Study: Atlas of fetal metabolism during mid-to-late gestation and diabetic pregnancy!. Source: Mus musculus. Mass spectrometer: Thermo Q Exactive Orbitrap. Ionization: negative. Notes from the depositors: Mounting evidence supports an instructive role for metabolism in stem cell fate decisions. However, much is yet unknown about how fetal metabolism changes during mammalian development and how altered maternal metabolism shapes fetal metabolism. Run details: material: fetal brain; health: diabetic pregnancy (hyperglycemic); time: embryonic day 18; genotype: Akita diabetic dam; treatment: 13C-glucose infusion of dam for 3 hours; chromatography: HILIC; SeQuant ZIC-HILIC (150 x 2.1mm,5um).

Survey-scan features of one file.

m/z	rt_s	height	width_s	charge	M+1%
197.021	281	2.5e4	25	-	-
224.082	281	2.2e4	131	-	-
176.055	284	1.5e5	31	-	-
280.078	284	1.3e5	16	1	20
307.061	284	5.4e4	54	-	-
235.953	284	5.0e4	41	-	-
130.093	284	4.4e4	29	-	-
184.097	284	3.7e4	31	-	-
273.076	284	3.0e4	25	-	-
236.979	284	2.5e4	13	-	-
339.122	284	2.1e4	28	-	-
152.015	284	1.5e4	19	-	-
236.004	287	1.5e5	38	-	-
280.085	287	1.2e5	31	-	-
144.974	287	6.0e4	69	-	-
146.965	287	4.5e4	16	-	-
182.048	287	3.6e4	19	-	-
386.120	287	3.2e4	31	-	-
182.974	287	2.9e4	146	-	-
300.119	287	2.5e4	19	-	-
310.096	287	2.4e4	28	-	-
444.197	287	2.2e4	19	-	-
447.208	287	2.0e4	19	-	-
130.070	290	1.3e5	44	-	-
250.067	290	1.0e5	19	-	-
130.103	290	9.6e4	22	-	-
392.112	290	7.9e4	19	-	-
151.980	290	6.1e4	25	-	-
136.006	290	5.6e4	25	-	-
283.133	290	4.8e4	28	-	-
284.082	290	3.8e4	16	-	-
308.080	290	3.5e4	38	-	-
185.092	290	3.3e4	28	-	-
179.066	290	2.9e4	25	-	-
246.109	290	2.8e4	28	-	-
128.018	290	2.4e4	28	-	-
127.995	290	2.3e4	19	-	-
470.188	290	2.1e4	13	-	-
201.087	290	1.8e4	44	-	-
160.948	290	1.8e4	78	-	-
340.081	290	1.8e4	13	-	-
199.097	290	1.7e4	46	-	-
245.113	290	1.5e4	19	-	-
253.049	294	1.3e5	28	-	-
266.089	294	7.3e4	31	-	-
139.050	294	6.7e4	28	-	-
188.035	294	6.3e4	25	-	-
244.031	294	5.9e4	19	-	-
147.994	294	5.4e4	28	-	-
134.081	294	4.1e4	28	-	-
265.122	294	4.0e4	13	-	-
189.087	294	3.8e4	28	-	-
319.076	294	2.9e4	16	-	-
201.112	294	2.5e4	41	-	-
287.124	294	2.3e4	28	-	-
406.133	294	2.2e4	22	-	-
212.059	294	1.9e4	19	-	-
158.019	294	1.9e4	25	-	-
169.061	294	1.6e4	22	-	-
418.182	294	1.6e4	28	-	-
296.073	294	1.5e4	16	-	-
150.038	297	2.2e5	22	-	-
322.008	297	9.5e4	25	-	-
384.152	297	8.9e4	25	-	-
390.115	297	6.6e4	22	-	-
127.050	297	6.3e4	25	-	-
388.099	297	5.4e4	19	-	-
390.133	297	5.2e4	31	-	-
100.039	297	4.9e4	31	-	-
209.040	297	3.7e4	19	-	-
148.036	297	3.6e4	19	-	-
232.025	297	2.6e4	19	-	-
289.055	297	2.5e4	31	-	-
144.047	297	2.5e4	19	-	-
362.120	297	2.2e4	13	-	-
278.124	297	2.2e4	35	-	-
268.070	297	2.2e4	38	-	-
388.135	297	2.1e4	28	-	-
182.977	297	2.0e4	121	-	-
244.118	297	1.8e4	44	-	-
149.042	297	1.8e4	13	-	-
114.957	297	1.7e4	53	-	-
138.986	297	1.6e4	87	-	-
351.055	297	1.5e4	19	-	-
182.935	300	1.2e5	16	-	-
183.027	300	9.8e4	34	-	-
182.988	300	9.4e4	22	-	-
98.023	300	8.9e4	34	-	-
146.091	300	8.4e4	16	-	-
146.063	300	7.4e4	25	-	-
82.028	300	7.3e4	25	-	-
148.090	300	5.3e4	19	-	-
148.022	300	5.0e4	22	-	-
146.051	300	4.5e4	16	-	-
332.109	300	4.1e4	16	-	-
406.197	300	3.4e4	12	-	-
198.054	300	3.3e4	22	-	-
203.157	300	3.2e4	31	-	-
334.125	300	3.2e4	16	-	-
168.027	300	2.9e4	25	-	-
139.013	300	2.9e4	25	-	-
266.062	300	2.9e4	19	-	-
289.067	300	2.3e4	16	-	-
317.100	300	1.9e4	19	-	-
220.027	300	1.9e4	12	-	-
270.083	300	1.8e4	16	-	-
213.077	300	1.8e4	131	-	-
355.117	300	1.4e4	19	-	-
116.034	303	2.5e5	60	-	-
195.043	303	2.0e5	25	1	12
74.023	303	1.5e5	25	-	-
291.083	303	6.2e4	19	-	-
293.098	303	5.8e4	19	-	-
116.927	303	5.6e4	22	-	-
104.034	303	5.3e4	25	-	-
203.049	303	5.1e4	15	-	-
184.932	303	3.8e4	93	-	-
478.160	303	3.3e4	28	-	-
144.010	303	3.1e4	16	-	-
147.042	303	2.4e4	19	-	-
84.044	303	2.3e4	12	-	-
137.023	303	2.3e4	19	-	-
168.040	303	2.0e4	12	-	-
185.056	303	1.7e4	34	-	-
278.248	303	1.6e4	37	-	-
86.023	303	1.5e4	31	-	-
70.028	303	1.5e4	12	-	-
119.034	306	2.3e5	62	-	-
414.169	306	1.7e5	22	1	24
320.010	306	8.1e4	22	-	-
210.043	306	7.7e4	28	-	-
145.997	306	6.4e4	25	-	-
317.994	306	6.3e4	22	-	-
176.001	306	5.7e4	22	-	-
116.049	306	5.0e4	22	-	-
337.088	306	4.6e4	25	-	-
216.098	306	4.5e4	28	-	-
377.047	306	4.4e4	16	-	-
407.171	306	4.0e4	16	-	-
524.250	306	3.9e4	12	-	-
241.038	306	3.4e4	28	-	-
253.031	306	2.9e4	93	-	-
342.143	306	2.2e4	15	-	-
146.020	306	2.1e4	19	-	-
374.115	306	2.1e4	15	-	-
256.093	306	2.1e4	22	-	-
322.059	306	2.1e4	15	-	-
182.012	306	2.0e4	22	-	-
339.086	306	2.0e4	15	-	-
361.037	306	1.8e4	12	-	-
302.051	306	1.5e4	25	-	-
94.982	306	1.4e4	65	-	-
154.050	309	1.4e5	28	-	-
320.061	309	1.1e5	22	-	-
182.897	309	9.8e4	16	-	-
126.904	309	8.0e4	22	-	-
429.153	309	7.2e4	19	-	-
340.129	309	6.6e4	19	-	-
203.112	309	4.9e4	50	-	-
203.004	309	4.8e4	22	-	-
404.167	309	3.5e4	47	-	-
367.135	309	2.9e4	16	-	-
318.046	309	2.9e4	25	-	-
379.099	309	2.9e4	16	-	-
265.056	309	2.9e4	25	-	-
187.060	309	2.8e4	165	-	-
335.072	309	2.8e4	19	-	-
204.079	309	2.8e4	19	-	-
176.032	309	2.7e4	31	-	-
206.076	309	2.4e4	15	-	-
142.065	309	2.3e4	16	-	-
283.078	309	1.9e4	12	-	-
122.023	309	1.8e4	15	-	-
336.057	312	2.0e5	19	-	-
230.103	312	1.1e5	28	-	-
182.955	312	8.1e4	59	-	-
298.956	312	6.3e4	21	-	-
350.108	312	5.2e4	31	-	-
387.116	312	5.0e4	12	-	-
182.056	312	4.2e4	22	-	-
299.007	312	3.2e4	15	-	-
264.087	312	3.0e4	28	-	-
185.021	312	2.7e4	28	-	-
329.065	312	2.1e4	12	-	-
344.028	312	1.9e4	16	-	-
110.060	312	1.8e4	25	-	-
182.946	312	1.8e4	25	-	-
243.145	312	1.3e4	15	-	-
317.018	315	2.2e5	25	-	-
155.045	315	1.9e5	28	-	-
344.074	315	1.3e5	15	-	-
121.049	315	8.0e4	25	-	-
115.002	315	7.7e4	12	-	-
467.117	315	5.7e4	18	-	-
346.090	315	5.4e4	15	-	-
242.043	315	5.1e4	28	-	-
124.975	315	2.5e4	15	-	-
125.027	315	2.4e4	18	-	-
316.116	315	2.3e4	15	-	-
158.045	315	1.8e4	34	-	-
